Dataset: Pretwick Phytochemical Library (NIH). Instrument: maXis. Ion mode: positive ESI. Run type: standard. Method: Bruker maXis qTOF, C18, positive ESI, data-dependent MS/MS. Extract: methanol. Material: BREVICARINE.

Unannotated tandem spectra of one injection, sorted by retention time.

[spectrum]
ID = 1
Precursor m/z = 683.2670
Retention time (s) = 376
# peak_mz | I(rel)
331.164 | 999
244.130 | 913
262.112 | 879
404.183 | 879
133.088 | 862
301.139 | 827
419.177 | 810
215.088 | 793
189.021 | 776
403.216 | 723

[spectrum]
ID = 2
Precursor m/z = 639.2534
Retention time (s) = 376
# peak_mz | I(rel)
301.137 | 999
356.674 | 584
533.292 | 574
553.304 | 574
303.153 | 553
636.352 | 553
243.120 | 542
555.297 | 542
207.099 | 520
401.176 | 520

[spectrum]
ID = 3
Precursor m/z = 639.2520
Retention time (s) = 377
# peak_mz | I(rel)
553.292 | 999
121.020 | 893
253.969 | 876
556.618 | 859
199.095 | 841
171.063 | 824
186.085 | 824
361.225 | 806
130.163 | 788
365.186 | 788

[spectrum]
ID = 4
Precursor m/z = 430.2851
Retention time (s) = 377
# peak_mz | I(rel)
311.292 | 999
372.166 | 175
95.089 | 147
371.162 | 145
312.290 | 139
123.080 | 134
343.149 | 117
139.110 | 115
155.066 | 112
310.687 | 109

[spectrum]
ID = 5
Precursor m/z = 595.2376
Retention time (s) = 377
# peak_mz | I(rel)
509.275 | 999
371.159 | 696
323.870 | 673
155.070 | 628
271.166 | 584
183.103 | 572
215.073 | 572
525.307 | 572
111.043 | 550
347.180 | 527

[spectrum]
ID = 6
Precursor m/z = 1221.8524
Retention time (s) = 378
# peak_mz | I(rel)
301.138 | 999
302.140 | 320
176.030 | 155
302.273 | 132
799.156 | 130
649.270 | 122
508.919 | 111
786.536 | 108
582.901 | 104
302.865 | 101

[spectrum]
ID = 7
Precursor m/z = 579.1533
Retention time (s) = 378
# peak_mz | I(rel)
301.141 | 999
193.023 | 163
245.077 | 146
374.146 | 146
350.104 | 135
549.308 | 129
436.943 | 115
144.031 | 113
298.241 | 113
175.985 | 110

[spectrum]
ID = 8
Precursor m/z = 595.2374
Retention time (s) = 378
# peak_mz | I(rel)
509.273 | 999
111.044 | 628
243.118 | 571
282.266 | 533
375.202 | 514
141.049 | 504
246.105 | 485
457.183 | 485
469.254 | 476
155.066 | 466

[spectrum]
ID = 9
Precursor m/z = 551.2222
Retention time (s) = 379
# peak_mz | I(rel)
425.219 | 999
465.245 | 776
277.916 | 627
479.241 | 617
166.946 | 563
171.070 | 521
280.970 | 510
426.219 | 510
320.237 | 500
446.778 | 500

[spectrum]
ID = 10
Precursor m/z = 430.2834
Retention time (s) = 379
# peak_mz | I(rel)
311.292 | 999
312.302 | 310
310.196 | 270
263.073 | 247
329.799 | 212
312.032 | 195
389.157 | 195
142.067 | 190
313.295 | 184
321.132 | 184

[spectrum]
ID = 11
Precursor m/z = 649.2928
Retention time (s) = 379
# peak_mz | I(rel)
372.170 | 999
371.163 | 794
119.083 | 781
647.354 | 768
96.937 | 717
543.117 | 704
602.055 | 628
389.165 | 576
308.946 | 538
461.392 | 538

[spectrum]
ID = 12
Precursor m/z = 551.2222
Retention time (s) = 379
# peak_mz | I(rel)
199.095 | 999
186.084 | 957
465.248 | 925
287.148 | 883
303.140 | 600
371.153 | 589
294.763 | 568
419.674 | 547
127.039 | 505
142.064 | 473

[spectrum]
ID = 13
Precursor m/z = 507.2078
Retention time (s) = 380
# peak_mz | I(rel)
155.066 | 999
505.329 | 973
295.108 | 726
423.257 | 726
371.188 | 661
228.125 | 649
461.427 | 649
421.222 | 636
262.318 | 623
462.141 | 610

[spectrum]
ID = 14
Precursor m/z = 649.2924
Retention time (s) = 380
# peak_mz | I(rel)
135.006 | 999
309.156 | 960
371.156 | 941
289.121 | 862
234.134 | 843
555.375 | 843
217.010 | 823
395.868 | 803
495.185 | 803
329.160 | 784

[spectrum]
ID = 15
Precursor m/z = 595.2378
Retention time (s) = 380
# peak_mz | I(rel)
111.045 | 999
155.029 | 835
371.150 | 802
170.095 | 769
517.413 | 737
245.076 | 721
127.032 | 704
315.176 | 606
135.000 | 590
510.249 | 590

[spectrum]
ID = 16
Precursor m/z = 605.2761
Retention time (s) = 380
# peak_mz | I(rel)
313.182 | 999
519.825 | 959
474.745 | 939
323.240 | 919
456.540 | 839
458.141 | 839
301.132 | 819
555.267 | 819
565.410 | 819
593.821 | 779

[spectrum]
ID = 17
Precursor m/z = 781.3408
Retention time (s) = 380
# peak_mz | I(rel)
371.160 | 999
263.225 | 674
323.068 | 590
439.151 | 590
372.160 | 566
502.765 | 530
371.185 | 518
411.688 | 518
546.434 | 518
397.041 | 505

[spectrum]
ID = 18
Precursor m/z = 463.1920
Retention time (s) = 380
# peak_mz | I(rel)
237.146 | 999
365.148 | 999
383.166 | 968
191.106 | 888
143.113 | 777
194.106 | 761
401.324 | 761
419.160 | 730
376.166 | 713
417.142 | 713

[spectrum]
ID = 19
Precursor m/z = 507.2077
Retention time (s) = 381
# peak_mz | I(rel)
259.120 | 999
421.214 | 894
260.115 | 775
213.035 | 745
505.311 | 716
171.066 | 701
390.690 | 701
155.064 | 671
443.956 | 671
483.658 | 671

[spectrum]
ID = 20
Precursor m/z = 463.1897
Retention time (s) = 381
# peak_mz | I(rel)
362.198 | 999
460.239 | 979
156.980 | 939
352.970 | 939
379.199 | 939
133.065 | 919
189.018 | 879
218.081 | 879
175.039 | 859
437.126 | 859

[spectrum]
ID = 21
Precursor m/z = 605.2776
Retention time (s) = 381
# peak_mz | I(rel)
324.361 | 999
369.002 | 979
371.157 | 864
120.076 | 826
567.987 | 711
437.239 | 615
414.224 | 595
432.234 | 595
496.985 | 576
396.696 | 500

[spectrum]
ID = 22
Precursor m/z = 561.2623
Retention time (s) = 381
# peak_mz | I(rel)
192.001 | 999
315.091 | 917
195.113 | 851
311.294 | 803
371.168 | 688
502.515 | 639
297.273 | 606
337.053 | 606
346.805 | 606
479.775 | 606

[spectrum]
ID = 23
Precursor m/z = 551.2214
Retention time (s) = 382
# peak_mz | I(rel)
371.153 | 999
287.152 | 712
336.224 | 575
115.966 | 561
358.190 | 547
481.071 | 534
378.072 | 520
199.092 | 479
382.979 | 479
117.961 | 465

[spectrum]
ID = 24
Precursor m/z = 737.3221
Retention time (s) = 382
# peak_mz | I(rel)
371.154 | 999
155.967 | 965
129.988 | 930
272.258 | 741
238.887 | 672
538.101 | 672
735.492 | 637
669.373 | 568
453.149 | 551
585.147 | 551

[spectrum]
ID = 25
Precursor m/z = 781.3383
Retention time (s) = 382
# peak_mz | I(rel)
132.991 | 999
226.948 | 922
369.878 | 845
713.276 | 807
252.067 | 788
373.154 | 788
781.348 | 788
321.935 | 768
159.994 | 749
451.278 | 749

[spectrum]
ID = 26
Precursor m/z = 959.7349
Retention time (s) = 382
# peak_mz | I(rel)
371.161 | 999
226.948 | 471
630.237 | 350
672.910 | 310
271.809 | 276
218.923 | 258
422.152 | 247
428.061 | 241
693.814 | 235
374.906 | 224

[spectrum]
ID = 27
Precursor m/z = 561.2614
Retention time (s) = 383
# peak_mz | I(rel)
559.336 | 999
393.200 | 826
272.055 | 782
559.166 | 695
382.808 | 673
372.155 | 652
483.759 | 587
371.165 | 543
295.358 | 478
348.906 | 478

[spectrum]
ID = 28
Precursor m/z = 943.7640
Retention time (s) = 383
# peak_mz | I(rel)
371.164 | 999
250.090 | 535
739.413 | 535
796.481 | 504
226.942 | 494
570.114 | 454
509.018 | 444
614.114 | 444
503.260 | 434
576.151 | 434

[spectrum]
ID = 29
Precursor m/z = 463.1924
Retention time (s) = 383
# peak_mz | I(rel)
221.057 | 999
264.046 | 906
285.969 | 891
191.007 | 814
192.175 | 799
180.976 | 784
343.153 | 784
364.178 | 737
247.099 | 691
111.047 | 676

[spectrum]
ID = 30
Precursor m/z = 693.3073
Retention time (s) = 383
# peak_mz | I(rel)
371.162 | 999
161.021 | 876
301.141 | 842
106.894 | 789
298.244 | 771
508.116 | 736
286.946 | 718
361.763 | 718
419.234 | 683
455.708 | 683

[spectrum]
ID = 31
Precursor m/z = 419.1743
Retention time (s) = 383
# peak_mz | I(rel)
219.167 | 999
112.047 | 979
155.059 | 960
151.969 | 685
368.226 | 666
291.217 | 646
146.974 | 627
314.992 | 627
142.067 | 157
313.685 | 98

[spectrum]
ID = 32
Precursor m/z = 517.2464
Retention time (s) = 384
# peak_mz | I(rel)
440.169 | 999
514.304 | 999
196.967 | 941
227.086 | 941
334.824 | 884
371.165 | 884
249.168 | 807
156.084 | 788
128.949 | 768
376.951 | 768

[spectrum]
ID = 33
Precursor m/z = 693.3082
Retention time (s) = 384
# peak_mz | I(rel)
356.141 | 999
129.983 | 892
671.667 | 767
401.157 | 732
95.085 | 678
269.964 | 642
371.168 | 607
461.260 | 607
594.384 | 607
331.229 | 589

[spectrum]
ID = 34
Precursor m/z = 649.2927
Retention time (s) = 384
# peak_mz | I(rel)
421.323 | 999
184.120 | 942
155.007 | 922
186.085 | 922
371.164 | 903
405.806 | 884
430.152 | 884
438.142 | 884
243.940 | 769
349.349 | 769

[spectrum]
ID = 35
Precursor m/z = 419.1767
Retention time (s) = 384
# peak_mz | I(rel)
129.983 | 999
159.112 | 912
202.083 | 806
259.159 | 806
284.155 | 684
142.062 | 666
293.227 | 666
263.031 | 631
293.125 | 613
387.150 | 613

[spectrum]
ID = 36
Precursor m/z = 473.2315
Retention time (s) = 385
# peak_mz | I(rel)
167.033 | 999
337.020 | 880
116.054 | 859
172.965 | 859
331.805 | 839
275.883 | 799
209.987 | 680
305.082 | 680
471.312 | 680
107.962 | 659

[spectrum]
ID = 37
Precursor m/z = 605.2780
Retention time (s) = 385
# peak_mz | I(rel)
552.396 | 999
351.036 | 844
586.617 | 844
601.328 | 827
262.173 | 810
219.884 | 792
476.168 | 775
539.201 | 775
250.172 | 758
355.056 | 758

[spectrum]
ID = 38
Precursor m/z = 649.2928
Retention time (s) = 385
# peak_mz | I(rel)
448.843 | 999
474.480 | 999
561.324 | 964
166.920 | 946
566.902 | 803
339.157 | 767
385.187 | 713
311.259 | 678
266.880 | 660
323.254 | 625

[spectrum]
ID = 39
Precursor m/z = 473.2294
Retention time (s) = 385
# peak_mz | I(rel)
128.951 | 999
322.847 | 999
457.332 | 881
133.962 | 784
246.946 | 784
128.967 | 529
368.776 | 509
319.853 | 490
401.161 | 392

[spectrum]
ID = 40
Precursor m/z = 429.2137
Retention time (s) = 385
# peak_mz | I(rel)
311.292 | 999
393.769 | 828
129.066 | 671
132.075 | 671
371.160 | 614
159.115 | 585
414.289 | 571
186.009 | 557
392.829 | 557
152.013 | 514

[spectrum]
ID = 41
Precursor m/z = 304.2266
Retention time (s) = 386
# peak_mz | I(rel)
212.235 | 999
190.164 | 292
262.825 | 266
139.070 | 214

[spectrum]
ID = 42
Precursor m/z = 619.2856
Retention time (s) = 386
# peak_mz | I(rel)
371.165 | 999
345.236 | 935
336.005 | 893
177.091 | 872
551.232 | 829
339.165 | 765
617.042 | 765
617.438 | 744
243.272 | 680
518.106 | 680

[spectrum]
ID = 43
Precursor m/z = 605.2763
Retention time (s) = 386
# peak_mz | I(rel)
135.002 | 999
572.945 | 899
603.438 | 871
264.745 | 828
146.102 | 814
301.087 | 771
221.916 | 756
198.969 | 742
227.837 | 713
266.253 | 699

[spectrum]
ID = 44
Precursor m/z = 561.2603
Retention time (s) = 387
# peak_mz | I(rel)
293.169 | 999
111.043 | 470
294.177 | 445
402.693 | 445
165.100 | 428
260.269 | 411
234.945 | 403
294.941 | 344
526.822 | 344
230.896 | 336

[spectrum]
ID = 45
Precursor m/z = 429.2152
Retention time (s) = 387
# peak_mz | I(rel)
311.296 | 999
176.937 | 614
365.318 | 602
344.703 | 542
111.080 | 506
131.995 | 469
389.268 | 469
148.110 | 445
158.959 | 421
312.300 | 385

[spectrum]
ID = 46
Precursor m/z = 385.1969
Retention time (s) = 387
# peak_mz | I(rel)
324.331 | 999
333.973 | 919
184.885 | 879
227.981 | 879
311.680 | 859
213.099 | 779
246.130 | 759
133.062 | 680
199.772 | 680
250.005 | 639

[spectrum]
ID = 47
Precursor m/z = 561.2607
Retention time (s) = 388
# peak_mz | I(rel)
293.172 | 999
181.043 | 515
294.173 | 476
539.861 | 452
181.126 | 382
250.165 | 382
371.157 | 382
461.315 | 375
301.225 | 367
309.163 | 351

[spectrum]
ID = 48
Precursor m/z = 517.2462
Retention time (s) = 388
# peak_mz | I(rel)
462.030 | 999
388.333 | 982
484.249 | 917
199.098 | 786
278.988 | 770
307.063 | 770
487.315 | 753
109.103 | 720
107.964 | 704
385.222 | 704

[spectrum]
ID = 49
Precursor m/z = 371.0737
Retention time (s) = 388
# peak_mz | I(rel)
368.418 | 999
369.300 | 421
369.254 | 380
369.434 | 380
305.144 | 355
256.284 | 231
242.881 | 182
325.128 | 157

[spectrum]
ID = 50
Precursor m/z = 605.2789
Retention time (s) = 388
# peak_mz | I(rel)
362.311 | 999
231.077 | 946
438.984 | 859
158.974 | 824
371.161 | 754
200.958 | 718
308.967 | 718
603.320 | 718
339.157 | 701
332.955 | 684

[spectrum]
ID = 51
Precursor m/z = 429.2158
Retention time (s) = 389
# peak_mz | I(rel)
311.291 | 999
129.995 | 487
302.093 | 428
167.082 | 395
232.038 | 369
158.964 | 361
111.049 | 336
309.719 | 319
427.279 | 319
145.021 | 285

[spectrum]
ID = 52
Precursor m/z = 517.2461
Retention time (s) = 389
# peak_mz | I(rel)
251.114 | 999
320.694 | 936
404.056 | 895
343.275 | 874
416.049 | 812
168.945 | 791
476.742 | 791
510.978 | 749
352.185 | 687
372.727 | 687

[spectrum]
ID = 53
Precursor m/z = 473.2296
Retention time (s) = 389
# peak_mz | I(rel)
114.028 | 999
135.003 | 899
116.047 | 816
350.820 | 816
214.930 | 766
216.904 | 766
205.033 | 733
385.355 | 733
426.514 | 700
367.059 | 666

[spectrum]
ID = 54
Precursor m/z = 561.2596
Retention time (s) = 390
# peak_mz | I(rel)
297.232 | 999
219.143 | 981
128.952 | 911
535.132 | 911
256.153 | 859
278.175 | 823
324.867 | 823
558.842 | 736
405.089 | 718
143.063 | 701

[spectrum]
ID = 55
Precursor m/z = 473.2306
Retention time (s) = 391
# peak_mz | I(rel)
262.264 | 999
317.175 | 999
351.157 | 979
241.902 | 958
321.139 | 958
147.121 | 856
172.063 | 856
281.003 | 856
471.243 | 836
121.013 | 816

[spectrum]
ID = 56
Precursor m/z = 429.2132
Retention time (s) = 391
# peak_mz | I(rel)
311.289 | 999
312.299 | 481
112.959 | 462
422.750 | 443
178.830 | 415
238.270 | 415
343.227 | 396
154.057 | 377
262.122 | 368
190.111 | 339

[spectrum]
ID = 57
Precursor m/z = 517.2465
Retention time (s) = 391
# peak_mz | I(rel)
371.154 | 999
244.130 | 949
313.200 | 849
128.958 | 832
515.202 | 799
107.969 | 783
243.111 | 766
259.894 | 766
505.329 | 766
373.158 | 749

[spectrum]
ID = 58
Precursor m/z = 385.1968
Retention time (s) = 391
# peak_mz | I(rel)
284.256 | 999
324.322 | 980
308.344 | 862
296.296 | 784
129.986 | 744
116.069 | 627
125.062 | 608
258.263 | 568
329.330 | 333
109.070 | 274

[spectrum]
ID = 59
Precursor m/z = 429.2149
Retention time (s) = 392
# peak_mz | I(rel)
311.292 | 999
215.824 | 594
165.092 | 547
181.070 | 528
312.303 | 519
309.751 | 471
263.865 | 462
302.304 | 452
158.966 | 443
237.039 | 443

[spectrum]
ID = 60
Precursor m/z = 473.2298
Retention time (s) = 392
# peak_mz | I(rel)
184.887 | 999
194.083 | 692
172.114 | 589
318.090 | 576
133.060 | 551
183.011 | 538
318.303 | 525
453.340 | 474
181.845 | 461
240.172 | 461

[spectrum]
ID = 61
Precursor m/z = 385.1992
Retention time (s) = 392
# peak_mz | I(rel)
109.063 | 999
181.051 | 922
337.722 | 903
227.810 | 864
324.336 | 864
253.954 | 807
262.999 | 634
325.319 | 615
240.141 | 576
359.012 | 538

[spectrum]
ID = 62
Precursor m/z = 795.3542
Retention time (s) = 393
# peak_mz | I(rel)
635.349 | 999
262.931 | 924
136.008 | 905
194.122 | 867
372.159 | 810
383.205 | 810
443.126 | 791
404.352 | 773
520.928 | 754
696.506 | 754

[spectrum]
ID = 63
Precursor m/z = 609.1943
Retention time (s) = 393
# peak_mz | I(rel)
371.157 | 999
606.424 | 791
255.243 | 584
286.815 | 485
270.982 | 475
341.231 | 435
241.918 | 425
349.166 | 386
308.278 | 376
420.200 | 316

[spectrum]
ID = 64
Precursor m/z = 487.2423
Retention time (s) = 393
# peak_mz | I(rel)
173.088 | 999
401.152 | 777
153.127 | 703
364.869 | 666
373.169 | 648
194.108 | 629
485.358 | 629
193.117 | 610
419.156 | 592
376.182 | 574

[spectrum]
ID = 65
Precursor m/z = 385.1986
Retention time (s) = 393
# peak_mz | I(rel)
274.891 | 999
269.216 | 939
231.956 | 699
327.004 | 659
278.816 | 640
164.984 | 599
281.077 | 599
343.171 | 580
301.263 | 519
359.898 | 400

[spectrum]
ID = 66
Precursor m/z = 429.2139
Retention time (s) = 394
# peak_mz | I(rel)
311.289 | 999
155.046 | 782
181.968 | 680
218.955 | 666
191.180 | 565
313.284 | 565
324.339 | 478
395.939 | 478
371.165 | 463
233.845 | 405

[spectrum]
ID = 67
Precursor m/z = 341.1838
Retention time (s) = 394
# peak_mz | I(rel)
195.845 | 999
121.096 | 863
153.072 | 863
222.114 | 840
123.117 | 727

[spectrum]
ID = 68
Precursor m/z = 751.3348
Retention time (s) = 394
# peak_mz | I(rel)
657.230 | 999
194.963 | 944
458.895 | 817
723.240 | 799
337.206 | 763
436.261 | 763
177.054 | 726
396.177 | 708
439.159 | 708
184.165 | 690

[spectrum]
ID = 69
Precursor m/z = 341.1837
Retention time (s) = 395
# peak_mz | I(rel)
328.182 | 999
135.005 | 839
106.066 | 780
239.146 | 659
114.089 | 600
241.073 | 520
187.099 | 380

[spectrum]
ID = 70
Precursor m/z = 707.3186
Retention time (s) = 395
# peak_mz | I(rel)
655.400 | 999
120.858 | 895
469.348 | 878
511.032 | 844
593.995 | 844
703.240 | 844
242.838 | 758
485.897 | 758
405.297 | 741
557.111 | 723

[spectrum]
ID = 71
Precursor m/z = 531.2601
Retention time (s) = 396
# peak_mz | I(rel)
529.412 | 999
107.969 | 979
226.137 | 940
491.163 | 920
218.987 | 862
341.000 | 862
365.196 | 823
208.137 | 803
264.155 | 783
473.224 | 764

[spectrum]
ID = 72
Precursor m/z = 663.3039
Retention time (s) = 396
# peak_mz | I(rel)
661.452 | 999
222.916 | 894
634.507 | 806
607.508 | 789
552.331 | 771
439.218 | 736
181.019 | 701
542.932 | 701
566.807 | 701
156.948 | 684

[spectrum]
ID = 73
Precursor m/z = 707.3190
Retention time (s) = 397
# peak_mz | I(rel)
155.960 | 999
305.865 | 894
128.951 | 859
219.153 | 824
256.848 | 789
533.329 | 754
422.308 | 718
613.483 | 718
265.072 | 701
318.804 | 666

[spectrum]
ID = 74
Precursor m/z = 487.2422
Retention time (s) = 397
# peak_mz | I(rel)
119.083 | 999
175.034 | 999
395.196 | 962
412.194 | 925
281.000 | 906
404.220 | 832
158.097 | 814
371.108 | 777
135.074 | 740
360.159 | 703

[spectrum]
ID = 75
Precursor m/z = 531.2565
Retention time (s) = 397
# peak_mz | I(rel)
488.318 | 999
290.212 | 962
454.277 | 925
353.172 | 796
277.024 | 740
395.184 | 740
208.936 | 721
238.061 | 721
293.057 | 721
121.064 | 703

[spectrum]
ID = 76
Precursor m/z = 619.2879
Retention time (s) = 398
# peak_mz | I(rel)
617.433 | 999
376.242 | 646
383.961 | 646
207.982 | 599
275.863 | 576
417.898 | 552
185.128 | 529
307.220 | 517
346.876 | 494
513.266 | 494

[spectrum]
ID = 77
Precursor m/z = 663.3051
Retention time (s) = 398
# peak_mz | I(rel)
377.244 | 999
355.322 | 743
584.190 | 707
135.012 | 682
173.046 | 646
132.989 | 597
376.236 | 597
307.199 | 585
506.866 | 585
289.040 | 573

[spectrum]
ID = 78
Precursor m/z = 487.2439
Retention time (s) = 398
# peak_mz | I(rel)
158.967 | 999
449.176 | 869
283.066 | 781
410.289 | 760
239.088 | 716
221.084 | 695
175.081 | 673
383.318 | 608
136.919 | 564
485.341 | 564

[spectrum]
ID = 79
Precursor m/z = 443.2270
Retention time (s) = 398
# peak_mz | I(rel)
225.046 | 999
197.132 | 904
265.059 | 833
159.057 | 714
397.216 | 714
385.179 | 642
401.165 | 642
330.943 | 571
128.953 | 309
165.123 | 238

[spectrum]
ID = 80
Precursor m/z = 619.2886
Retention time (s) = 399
# peak_mz | I(rel)
128.953 | 999
477.286 | 981
337.105 | 910
617.418 | 892
365.204 | 820
437.257 | 820
455.874 | 803
288.053 | 767
344.235 | 749
385.187 | 749

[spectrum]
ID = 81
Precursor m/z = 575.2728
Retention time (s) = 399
# peak_mz | I(rel)
393.214 | 999
363.848 | 607
384.118 | 582
573.046 | 569
543.457 | 556
177.044 | 544
216.922 | 544
486.679 | 544
394.216 | 531
133.978 | 518

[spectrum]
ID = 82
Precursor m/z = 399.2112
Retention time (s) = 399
# peak_mz | I(rel)
232.096 | 999
283.268 | 999
321.122 | 955
275.107 | 910
358.146 | 821
202.902 | 733
302.059 | 488
150.164 | 466
233.134 | 355
139.007 | 244

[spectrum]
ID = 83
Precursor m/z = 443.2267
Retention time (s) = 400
# peak_mz | I(rel)
372.167 | 999
184.882 | 906
183.068 | 859
279.089 | 790
133.109 | 604
301.157 | 511
164.934 | 116

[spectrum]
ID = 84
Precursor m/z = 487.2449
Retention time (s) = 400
# peak_mz | I(rel)
383.159 | 999
115.076 | 560
290.135 | 516
484.053 | 505
485.352 | 472
337.138 | 439
305.924 | 406
485.302 | 373
268.932 | 362
341.207 | 351

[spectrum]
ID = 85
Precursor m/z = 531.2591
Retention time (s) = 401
# peak_mz | I(rel)
184.890 | 999
208.131 | 999
203.137 | 929
426.227 | 894
487.202 | 876
529.306 | 824
177.020 | 806
374.120 | 806
516.342 | 754
529.395 | 754

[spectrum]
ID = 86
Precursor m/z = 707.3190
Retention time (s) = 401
# peak_mz | I(rel)
371.163 | 999
705.681 | 973
164.921 | 710
493.716 | 684
251.966 | 631
190.117 | 618
372.190 | 578
268.841 | 539
291.927 | 539
157.098 | 526

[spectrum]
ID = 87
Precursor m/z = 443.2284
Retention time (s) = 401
# peak_mz | I(rel)
227.099 | 999
253.048 | 999
190.073 | 935
227.933 | 914
202.126 | 871
311.286 | 808
302.796 | 744
209.152 | 701
332.237 | 680
303.232 | 638

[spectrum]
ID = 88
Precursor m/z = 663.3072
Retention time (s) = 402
# peak_mz | I(rel)
352.171 | 999
212.989 | 887
357.152 | 822
184.887 | 806
425.209 | 790
244.177 | 693
591.123 | 693
323.036 | 677
238.909 | 645
347.904 | 645

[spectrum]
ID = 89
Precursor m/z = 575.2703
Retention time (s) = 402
# peak_mz | I(rel)
156.953 | 999
541.848 | 980
233.188 | 924
158.964 | 886
343.806 | 886
371.157 | 829
207.064 | 810
245.132 | 810
395.220 | 810
464.236 | 717

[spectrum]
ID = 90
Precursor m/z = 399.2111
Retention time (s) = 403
# peak_mz | I(rel)
283.259 | 999
311.306 | 735
357.144 | 412
387.119 | 367
156.198 | 73
232.784 | 73
386.661 | 73

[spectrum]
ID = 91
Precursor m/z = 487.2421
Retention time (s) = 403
# peak_mz | I(rel)
343.135 | 999
192.015 | 958
175.081 | 917
384.680 | 877
419.173 | 856
298.840 | 795
352.294 | 795
443.244 | 795
230.915 | 775
332.836 | 775

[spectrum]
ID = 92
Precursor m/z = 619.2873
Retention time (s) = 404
# peak_mz | I(rel)
168.950 | 999
616.380 | 980
336.798 | 942
224.103 | 905
283.146 | 905
129.984 | 848
226.874 | 830
327.819 | 830
107.969 | 811
184.892 | 791

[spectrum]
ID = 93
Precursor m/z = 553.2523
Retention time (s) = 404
# peak_mz | I(rel)
313.176 | 999
551.642 | 886
353.300 | 870
234.150 | 741
317.129 | 741
377.075 | 741
107.081 | 709
133.088 | 644
215.196 | 644
250.153 | 628

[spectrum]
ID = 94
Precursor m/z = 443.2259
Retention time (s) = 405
# peak_mz | I(rel)
138.100 | 999
441.218 | 859
190.908 | 771
198.972 | 771
119.954 | 718
168.862 | 718
158.070 | 701
261.124 | 701
286.852 | 683
440.487 | 648

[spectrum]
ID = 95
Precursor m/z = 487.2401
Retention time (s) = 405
# peak_mz | I(rel)
485.376 | 999
385.187 | 949
184.893 | 766
434.833 | 649
272.702 | 583
328.031 | 583
305.159 | 549
204.017 | 416
484.324 | 383
299.849 | 350

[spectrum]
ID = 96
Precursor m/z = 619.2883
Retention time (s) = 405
# peak_mz | I(rel)
200.866 | 999
327.260 | 960
617.364 | 940
506.212 | 921
511.852 | 901
451.194 | 882
373.727 | 803
427.481 | 803
280.134 | 764
447.183 | 764

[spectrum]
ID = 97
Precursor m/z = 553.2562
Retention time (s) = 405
# peak_mz | I(rel)
230.162 | 999
95.007 | 979
313.190 | 960
314.176 | 960
239.882 | 940
213.151 | 881
147.044 | 862
188.854 | 862
340.284 | 862
261.137 | 842

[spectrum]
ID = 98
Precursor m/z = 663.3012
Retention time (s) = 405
# peak_mz | I(rel)
107.963 | 999
388.248 | 838
346.776 | 655
276.127 | 537
229.137 | 516
496.276 | 505
311.259 | 483
302.855 | 473
456.256 | 440
589.359 | 440

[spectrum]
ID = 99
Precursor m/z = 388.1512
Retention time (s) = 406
# peak_mz | I(rel)
276.117 | 999
194.120 | 623
324.325 | 588
176.105 | 482
148.105 | 329
237.282 | 306
149.017 | 294
106.060 | 288
368.406 | 270
297.270 | 264

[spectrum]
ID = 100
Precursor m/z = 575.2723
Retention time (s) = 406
# peak_mz | I(rel)
573.425 | 999
337.898 | 782
529.361 | 716
234.982 | 699
355.142 | 699
345.158 | 683
385.189 | 683
421.290 | 649
494.327 | 649
355.229 | 633

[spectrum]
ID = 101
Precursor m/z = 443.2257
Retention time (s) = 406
# peak_mz | I(rel)
143.003 | 999
297.239 | 745
128.953 | 730
393.733 | 730
261.124 | 682
164.977 | 650
277.034 | 603
404.260 | 587
324.652 | 539
378.254 | 523

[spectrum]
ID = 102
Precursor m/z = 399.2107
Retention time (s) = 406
# peak_mz | I(rel)
217.104 | 999
283.253 | 962
224.876 | 925
197.115 | 907
311.298 | 833
154.868 | 795
357.152 | 795
223.002 | 759
254.827 | 759
396.451 | 759

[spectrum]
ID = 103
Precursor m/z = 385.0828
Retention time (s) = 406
# peak_mz | I(rel)
276.122 | 999
167.108 | 772
121.101 | 534
119.083 | 504
148.108 | 495
176.105 | 465
149.113 | 455
216.105 | 445
106.064 | 406
107.094 | 386

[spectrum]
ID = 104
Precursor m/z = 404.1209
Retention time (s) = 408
# peak_mz | I(rel)
283.258 | 999
212.115 | 396
149.030 | 353
224.917 | 327
153.970 | 310
267.973 | 301
330.176 | 284
267.176 | 215
295.981 | 207
227.768 | 181

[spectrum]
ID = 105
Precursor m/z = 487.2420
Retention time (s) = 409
# peak_mz | I(rel)
135.118 | 999
237.229 | 896
301.191 | 856
402.485 | 856
452.349 | 836
212.020 | 816
187.091 | 754
391.478 | 754
438.338 | 754
450.898 | 754

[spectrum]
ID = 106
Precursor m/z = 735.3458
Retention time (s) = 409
# peak_mz | I(rel)
421.127 | 999
226.934 | 957
321.336 | 957
733.311 | 893
371.151 | 872
556.825 | 872
471.282 | 851
632.513 | 851
387.138 | 829
387.178 | 829

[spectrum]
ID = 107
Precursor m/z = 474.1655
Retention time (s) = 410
# peak_mz | I(rel)
202.122 | 999
302.131 | 909
472.344 | 832
134.077 | 679
363.172 | 640
303.138 | 627
173.078 | 563
176.141 | 563
362.162 | 563
172.110 | 525

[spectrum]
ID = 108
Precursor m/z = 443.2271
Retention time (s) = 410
# peak_mz | I(rel)
173.827 | 999
363.225 | 807
271.251 | 768
412.832 | 768
311.238 | 711
350.127 | 711
257.963 | 673
184.885 | 634
99.121 | 596
224.867 | 576

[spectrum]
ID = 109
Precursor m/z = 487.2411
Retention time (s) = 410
# peak_mz | I(rel)
487.237 | 999
135.003 | 794
177.091 | 679
125.097 | 653
144.959 | 640
174.079 | 627
485.106 | 627
137.073 | 525
169.090 | 525
383.174 | 525

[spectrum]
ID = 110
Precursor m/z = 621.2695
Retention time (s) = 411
# peak_mz | I(rel)
619.436 | 999
619.365 | 677
619.487 | 544
264.878 | 511
385.187 | 488
123.080 | 477
249.260 | 477
144.925 | 466
268.834 | 455
619.294 | 455

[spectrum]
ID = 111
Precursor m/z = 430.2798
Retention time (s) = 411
# peak_mz | I(rel)
311.292 | 999
428.362 | 443
156.943 | 358
427.300 | 358
158.967 | 339
312.288 | 330
95.083 | 302
311.821 | 198
309.821 | 170
319.868 | 132

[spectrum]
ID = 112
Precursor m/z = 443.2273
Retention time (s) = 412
# peak_mz | I(rel)
296.310 | 999
105.097 | 982
107.967 | 982
185.896 | 775
441.323 | 654
291.227 | 637
261.124 | 620
164.931 | 603
272.880 | 603
354.726 | 603

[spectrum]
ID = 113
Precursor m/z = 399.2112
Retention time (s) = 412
# peak_mz | I(rel)
272.203 | 999
275.116 | 924
357.144 | 874
350.269 | 849
187.909 | 799
170.189 | 775
195.846 | 775
283.250 | 699
327.819 | 125
334.819 | 125

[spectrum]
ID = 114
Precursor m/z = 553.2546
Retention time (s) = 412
# peak_mz | I(rel)
313.179 | 999
222.213 | 475
223.092 | 375
324.795 | 366
216.137 | 341
303.139 | 341
492.179 | 333
524.847 | 333
415.368 | 325
129.993 | 291

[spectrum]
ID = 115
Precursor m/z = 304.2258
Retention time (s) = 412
# peak_mz | I(rel)
212.236 | 999
221.152 | 354
210.227 | 318
161.898 | 310
277.197 | 292
272.952 | 283
159.117 | 265
272.094 | 168
213.236 | 150
258.097 | 88

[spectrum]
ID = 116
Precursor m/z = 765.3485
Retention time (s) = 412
# peak_mz | I(rel)
245.076 | 999
133.982 | 809
158.959 | 723
721.519 | 706
569.284 | 689
260.928 | 672
383.198 | 672
427.160 | 672
532.764 | 672
247.247 | 655

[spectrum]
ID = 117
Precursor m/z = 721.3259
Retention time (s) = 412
# peak_mz | I(rel)
549.262 | 999
303.961 | 840
374.301 | 824
719.382 | 745
601.431 | 714
176.102 | 682
637.021 | 666
719.467 | 666
443.286 | 650
230.069 | 634

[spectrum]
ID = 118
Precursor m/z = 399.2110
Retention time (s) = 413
# peak_mz | I(rel)
283.253 | 999
120.085 | 908
246.012 | 890
220.064 | 817
370.809 | 817
257.136 | 708
241.111 | 690
142.084 | 672
191.861 | 581
311.305 | 581
